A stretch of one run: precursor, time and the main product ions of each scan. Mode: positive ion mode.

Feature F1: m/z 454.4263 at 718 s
| m/z | rel. int. |
|---|---|
| 121.0602 | 19 |
| 121.1070 | 17 |
| 123.0447 | 29 |
| 138.1271 | 79 |
| 181.0878 | 17 |
| 184.0769 | 43 |
| 184.1366 | 71 |
| 185.1218 | 21 |
| 209.0839 | 41 |
| 265.9687 | 20 |
| 270.3164 | 78 |
| 271.3224 | 24 |
| 413.2678 | 36 |
| 436.4156 | 100 |
| 436.7992 | 19 |
| 437.4134 | 35 |
| 438.4187 | 22 |
| 454.4246 | 75 |

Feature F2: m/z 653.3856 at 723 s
| m/z | rel. int. |
|---|---|
| 97.0997 | 5 |
| 121.0670 | 4 |
| 179.0382 | 5 |
| 184.0760 | 9 |
| 206.0599 | 4 |
| 235.1359 | 4 |
| 244.0851 | 5 |
| 256.2961 | 6 |
| 291.1158 | 5 |
| 293.1625 | 8 |
| 307.1965 | 6 |
| 366.1577 | 6 |
| 423.1866 | 5 |
| 485.7318 | 5 |
| 560.3681 | 6 |
| 651.3313 | 10 |
| 651.4321 | 6 |
| 653.3855 | 100 |

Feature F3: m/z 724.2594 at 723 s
| m/z | rel. int. |
|---|---|
| 146.9825 | 6 |
| 184.0753 | 10 |
| 223.0544 | 6 |
| 228.9481 | 9 |
| 293.0013 | 6 |
| 333.0328 | 15 |
| 362.0517 | 6 |
| 399.0790 | 8 |
| 540.4706 | 11 |
| 541.4697 | 8 |
| 667.2050 | 13 |
| 668.1924 | 7 |
| 683.2300 | 100 |
| 684.2372 | 30 |
| 685.2350 | 58 |
| 685.4311 | 14 |
| 686.2324 | 18 |
| 686.4354 | 9 |

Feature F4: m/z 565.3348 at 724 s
| m/z | rel. int. |
|---|---|
| 125.0007 | 7 |
| 184.0740 | 7 |
| 191.1842 | 8 |
| 200.9854 | 7 |
| 225.0120 | 8 |
| 227.0928 | 6 |
| 275.0412 | 6 |
| 282.2766 | 20 |
| 293.1474 | 7 |
| 309.3155 | 7 |
| 311.3140 | 7 |
| 327.2998 | 7 |
| 333.2122 | 7 |
| 351.1753 | 6 |
| 425.1721 | 6 |
| 455.9812 | 6 |
| 513.7093 | 8 |
| 565.3383 | 100 |

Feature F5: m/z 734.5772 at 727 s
| m/z | rel. int. |
|---|---|
| 121.1018 | 7 |
| 125.0015 | 6 |
| 138.0597 | 5 |
| 181.0424 | 5 |
| 184.0744 | 100 |
| 185.0754 | 10 |
| 254.2921 | 5 |
| 264.2726 | 13 |
| 282.2803 | 30 |
| 300.2891 | 17 |
| 554.5096 | 17 |
| 555.5349 | 6 |
| 572.5244 | 74 |
| 573.5270 | 24 |
| 574.5234 | 9 |
| 731.6110 | 5 |
| 732.5562 | 16 |
| 734.5670 | 16 |

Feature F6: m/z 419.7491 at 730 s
| m/z | rel. int. |
|---|---|
| 86.0971 | 67 |
| 125.0007 | 18 |
| 140.9872 | 17 |
| 154.9984 | 18 |
| 157.0158 | 14 |
| 163.0159 | 40 |
| 167.0171 | 14 |
| 184.0762 | 100 |
| 185.0132 | 15 |
| 189.0134 | 26 |
| 199.0000 | 16 |
| 211.0020 | 27 |
| 211.0296 | 30 |
| 265.0736 | 20 |
| 337.1637 | 19 |
| 358.1752 | 20 |
| 361.1694 | 42 |
| 363.1721 | 20 |

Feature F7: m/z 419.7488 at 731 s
| m/z | rel. int. |
|---|---|
| 86.0973 | 28 |
| 125.0014 | 40 |
| 143.0023 | 24 |
| 152.9954 | 22 |
| 153.9938 | 24 |
| 163.0169 | 100 |
| 168.9975 | 34 |
| 176.9956 | 23 |
| 184.0754 | 99 |
| 185.0112 | 23 |
| 209.0139 | 22 |
| 211.0295 | 21 |
| 223.0235 | 37 |
| 225.0500 | 22 |
| 229.0439 | 70 |
| 263.0601 | 21 |
| 272.9862 | 22 |
| 361.1753 | 64 |

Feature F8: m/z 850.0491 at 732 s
| m/z | rel. int. |
|---|---|
| 123.0788 | 6 |
| 157.1016 | 7 |
| 184.0742 | 71 |
| 359.9403 | 8 |
| 390.2372 | 7 |
| 526.3265 | 7 |
| 533.3243 | 6 |
| 673.4955 | 6 |
| 675.9891 | 8 |
| 711.5661 | 8 |
| 782.5594 | 7 |
| 807.6834 | 9 |
| 808.0032 | 100 |
| 809.0028 | 14 |
| 846.4782 | 6 |
| 847.5179 | 6 |
| 847.6121 | 6 |
| 850.0457 | 21 |

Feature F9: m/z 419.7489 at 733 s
| m/z | rel. int. |
|---|---|
| 86.0978 | 57 |
| 125.0011 | 39 |
| 153.9943 | 19 |
| 157.0147 | 19 |
| 163.0156 | 38 |
| 166.0652 | 25 |
| 169.0148 | 24 |
| 183.0282 | 19 |
| 184.0746 | 100 |
| 185.0170 | 19 |
| 189.0060 | 21 |
| 207.0718 | 18 |
| 211.0279 | 52 |
| 241.0373 | 23 |
| 265.0721 | 27 |
| 358.1682 | 28 |
| 361.1619 | 60 |
| 363.1686 | 19 |

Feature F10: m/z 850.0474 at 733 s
| m/z | rel. int. |
|---|---|
| 87.1008 | 5 |
| 125.0018 | 10 |
| 146.9720 | 4 |
| 173.9961 | 4 |
| 175.9880 | 13 |
| 184.0743 | 56 |
| 245.9338 | 9 |
| 283.2656 | 4 |
| 322.9366 | 5 |
| 355.0714 | 4 |
| 465.2206 | 4 |
| 527.3275 | 4 |
| 556.2829 | 4 |
| 599.5063 | 4 |
| 655.9661 | 7 |
| 675.9846 | 16 |
| 807.9979 | 100 |
| 809.0048 | 17 |

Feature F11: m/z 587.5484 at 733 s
| m/z | rel. int. |
|---|---|
| 135.0420 | 2 |
| 159.0662 | 2 |
| 181.0092 | 3 |
| 182.0978 | 4 |
| 190.9961 | 2 |
| 209.1193 | 3 |
| 260.1741 | 2 |
| 279.0084 | 2 |
| 295.1556 | 2 |
| 313.2830 | 3 |
| 321.2369 | 2 |
| 323.1553 | 3 |
| 461.2237 | 2 |
| 478.3596 | 2 |
| 487.2502 | 3 |
| 525.1749 | 3 |
| 541.6208 | 2 |
| 587.5487 | 100 |

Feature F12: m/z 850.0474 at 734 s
| m/z | rel. int. |
|---|---|
| 123.0430 | 6 |
| 125.0006 | 17 |
| 149.0475 | 9 |
| 174.9862 | 7 |
| 184.0740 | 100 |
| 228.9131 | 7 |
| 234.9655 | 7 |
| 255.2123 | 7 |
| 285.0227 | 9 |
| 319.9274 | 7 |
| 356.0662 | 7 |
| 371.1075 | 11 |
| 526.3350 | 7 |
| 807.9947 | 61 |
| 809.0237 | 7 |
| 810.0071 | 7 |
| 846.5781 | 7 |
| 850.0475 | 17 |

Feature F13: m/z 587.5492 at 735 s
| m/z | rel. int. |
|---|---|
| 91.0371 | 2 |
| 118.0867 | 3 |
| 121.0643 | 2 |
| 125.0007 | 3 |
| 161.0954 | 2 |
| 163.0755 | 4 |
| 171.0095 | 2 |
| 179.1077 | 3 |
| 219.2171 | 2 |
| 240.0503 | 2 |
| 280.0114 | 2 |
| 323.1854 | 2 |
| 327.1446 | 2 |
| 479.3328 | 3 |
| 531.1279 | 2 |
| 585.3211 | 2 |
| 585.5436 | 2 |
| 587.5497 | 100 |

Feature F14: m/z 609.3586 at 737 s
| m/z | rel. int. |
|---|---|
| 104.1084 | 20 |
| 125.0009 | 8 |
| 153.0716 | 4 |
| 184.0693 | 7 |
| 191.1120 | 3 |
| 211.0043 | 4 |
| 262.2576 | 3 |
| 275.1624 | 4 |
| 290.1889 | 3 |
| 296.1140 | 5 |
| 341.3629 | 4 |
| 399.2286 | 4 |
| 441.1987 | 5 |
| 478.3286 | 5 |
| 506.3578 | 6 |
| 590.4576 | 7 |
| 607.3018 | 6 |
| 609.3611 | 100 |

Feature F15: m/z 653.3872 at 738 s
| m/z | rel. int. |
|---|---|
| 125.0944 | 5 |
| 140.9882 | 5 |
| 156.0749 | 6 |
| 170.0848 | 4 |
| 179.1113 | 4 |
| 179.1830 | 5 |
| 188.1022 | 6 |
| 211.0891 | 4 |
| 253.1128 | 6 |
| 282.2722 | 4 |
| 331.1308 | 4 |
| 404.1915 | 7 |
| 478.3265 | 8 |
| 479.3447 | 5 |
| 536.5976 | 4 |
| 582.3025 | 7 |
| 637.5396 | 5 |
| 653.3885 | 100 |

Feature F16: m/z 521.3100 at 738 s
| m/z | rel. int. |
|---|---|
| 97.0635 | 5 |
| 123.0807 | 4 |
| 141.1326 | 4 |
| 184.0753 | 11 |
| 193.0415 | 5 |
| 257.0179 | 4 |
| 265.1194 | 4 |
| 312.1527 | 4 |
| 359.1722 | 4 |
| 367.7963 | 4 |
| 368.2523 | 5 |
| 379.1945 | 4 |
| 381.1552 | 4 |
| 457.2528 | 4 |
| 496.2623 | 4 |
| 518.3103 | 5 |
| 519.2783 | 4 |
| 521.3093 | 100 |

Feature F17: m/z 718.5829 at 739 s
| m/z | rel. int. |
|---|---|
| 109.1065 | 8 |
| 181.0509 | 12 |
| 184.0737 | 61 |
| 249.1418 | 8 |
| 252.2710 | 10 |
| 264.2694 | 24 |
| 265.2559 | 14 |
| 282.2811 | 43 |
| 300.2882 | 18 |
| 318.2996 | 8 |
| 326.9480 | 7 |
| 520.5192 | 12 |
| 538.5291 | 25 |
| 556.5278 | 100 |
| 557.5330 | 46 |
| 558.5419 | 8 |
| 715.3482 | 10 |
| 716.6513 | 7 |

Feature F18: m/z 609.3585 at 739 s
| m/z | rel. int. |
|---|---|
| 98.0709 | 3 |
| 104.1091 | 5 |
| 126.0293 | 3 |
| 137.0577 | 3 |
| 159.0604 | 4 |
| 180.0152 | 3 |
| 184.0745 | 12 |
| 281.0486 | 3 |
| 307.2852 | 3 |
| 371.1063 | 5 |
| 429.1751 | 3 |
| 445.7617 | 4 |
| 478.3324 | 3 |
| 506.6795 | 4 |
| 563.4453 | 3 |
| 607.5363 | 3 |
| 607.5723 | 3 |
| 609.3585 | 100 |

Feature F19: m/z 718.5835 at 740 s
| m/z | rel. int. |
|---|---|
| 123.0438 | 19 |
| 137.0727 | 11 |
| 184.0744 | 97 |
| 222.1173 | 12 |
| 264.2697 | 34 |
| 265.2527 | 11 |
| 282.2766 | 31 |
| 379.2122 | 12 |
| 404.1940 | 11 |
| 538.5170 | 47 |
| 539.5193 | 36 |
| 556.5305 | 100 |
| 557.5392 | 98 |
| 558.5722 | 12 |
| 663.4388 | 14 |
| 697.7847 | 12 |
| 715.5356 | 12 |
| 718.5891 | 24 |

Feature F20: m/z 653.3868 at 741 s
| m/z | rel. int. |
|---|---|
| 124.0468 | 3 |
| 201.1641 | 3 |
| 256.2602 | 3 |
| 263.1297 | 3 |
| 300.0643 | 5 |
| 337.1994 | 3 |
| 403.1859 | 4 |
| 419.7448 | 3 |
| 427.7806 | 3 |
| 432.0836 | 3 |
| 496.3580 | 4 |
| 527.7208 | 3 |
| 546.3149 | 3 |
| 615.6101 | 3 |
| 651.3339 | 4 |
| 651.3915 | 4 |
| 651.5471 | 3 |
| 653.3882 | 100 |

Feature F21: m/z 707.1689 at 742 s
| m/z | rel. int. |
|---|---|
| 167.0564 | 6 |
| 184.0737 | 22 |
| 207.0349 | 6 |
| 223.0646 | 6 |
| 225.0456 | 9 |
| 267.0014 | 4 |
| 268.0011 | 5 |
| 299.0608 | 5 |
| 355.0663 | 5 |
| 356.0669 | 4 |
| 357.0660 | 9 |
| 358.0660 | 4 |
| 359.0279 | 4 |
| 373.0981 | 6 |
| 374.0923 | 4 |
| 447.1214 | 6 |
| 703.5657 | 5 |
| 707.1680 | 100 |

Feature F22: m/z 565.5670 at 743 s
| m/z | rel. int. |
|---|---|
| 83.0867 | 2 |
| 171.0970 | 1 |
| 281.2954 | 19 |
| 282.2796 | 95 |
| 283.2843 | 20 |
| 284.2850 | 2 |
| 299.3065 | 20 |
| 300.3078 | 4 |
| 309.3272 | 21 |
| 310.3109 | 100 |
| 311.3155 | 23 |
| 312.3134 | 2 |
| 327.3358 | 12 |
| 328.3412 | 3 |
| 547.5556 | 2 |
| 563.2627 | 2 |
| 563.4675 | 1 |
| 565.5670 | 81 |

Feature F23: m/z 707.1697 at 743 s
| m/z | rel. int. |
|---|---|
| 124.9984 | 5 |
| 184.0745 | 55 |
| 185.0774 | 5 |
| 207.0341 | 6 |
| 225.0506 | 8 |
| 281.0523 | 5 |
| 285.0095 | 6 |
| 355.0724 | 5 |
| 356.0718 | 4 |
| 357.0700 | 5 |
| 360.0320 | 5 |
| 361.0272 | 5 |
| 371.1022 | 10 |
| 372.1084 | 7 |
| 373.1049 | 8 |
| 447.1217 | 8 |
| 703.5655 | 7 |
| 707.1699 | 100 |

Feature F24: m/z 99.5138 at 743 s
| m/z | rel. int. |
|---|---|
| 79.0000 | 35 |
| 79.9989 | 21 |
| 83.9991 | 8 |
| 88.0059 | 91 |
| 89.0002 | 9 |
| 93.0015 | 11 |
| 97.0112 | 100 |
| 98.0103 | 22 |

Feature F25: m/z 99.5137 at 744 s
| m/z | rel. int. |
|---|---|
| 79.0009 | 20 |
| 84.0007 | 15 |
| 88.0056 | 69 |
| 89.0016 | 6 |
| 92.9506 | 7 |
| 93.0033 | 8 |
| 93.9998 | 9 |
| 97.0112 | 100 |
| 98.0090 | 46 |

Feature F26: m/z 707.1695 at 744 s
| m/z | rel. int. |
|---|---|
| 86.0986 | 8 |
| 123.0439 | 6 |
| 125.0004 | 12 |
| 184.0738 | 100 |
| 185.0756 | 16 |
| 186.0810 | 8 |
| 299.0660 | 8 |
| 356.0707 | 8 |
| 375.1006 | 6 |
| 448.9812 | 6 |
| 531.4540 | 7 |
| 564.5480 | 6 |
| 622.0295 | 6 |
| 703.5692 | 11 |
| 705.4030 | 7 |
| 705.4774 | 6 |
| 705.5588 | 9 |
| 707.1696 | 57 |

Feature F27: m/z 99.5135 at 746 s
| m/z | rel. int. |
|---|---|
| 78.9989 | 10 |
| 88.0066 | 100 |
| 89.0040 | 11 |
| 93.0211 | 8 |
| 97.0124 | 57 |
| 98.0078 | 33 |

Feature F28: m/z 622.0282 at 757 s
| m/z | rel. int. |
|---|---|
| 182.9675 | 2 |
| 227.9264 | 3 |
| 243.9379 | 2 |
| 245.9369 | 4 |
| 246.9199 | 4 |
| 247.9325 | 5 |
| 250.9237 | 2 |
| 267.9423 | 3 |
| 287.9463 | 3 |
| 289.9425 | 3 |
| 290.9256 | 6 |
| 336.9517 | 3 |
| 393.9657 | 2 |
| 475.9892 | 4 |
| 477.9986 | 4 |
| 540.0063 | 12 |
| 558.0176 | 3 |
| 622.0275 | 100 |

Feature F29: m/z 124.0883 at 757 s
| m/z | rel. int. |
|---|---|
| 83.0622 | 8 |
| 83.9382 | 3 |
| 93.0434 | 4 |
| 96.9402 | 3 |
| 98.9622 | 2 |
| 105.9531 | 7 |
| 112.9504 | 3 |
| 115.9138 | 1 |
| 115.9672 | 26 |
| 116.0581 | 2 |
| 116.9722 | 29 |
| 124.0874 | 100 |

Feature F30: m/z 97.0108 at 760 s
| m/z | rel. int. |
|---|---|
| 96.0569 | 16 |
| 97.0112 | 100 |
| 97.0379 | 5 |
| 97.0763 | 11 |

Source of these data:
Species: Mus musculus
Mass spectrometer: maXis 4G
Material: peripheral blood plasma
Extract: methanol
Setting: germ-free
Dose: 10x dilution
Project: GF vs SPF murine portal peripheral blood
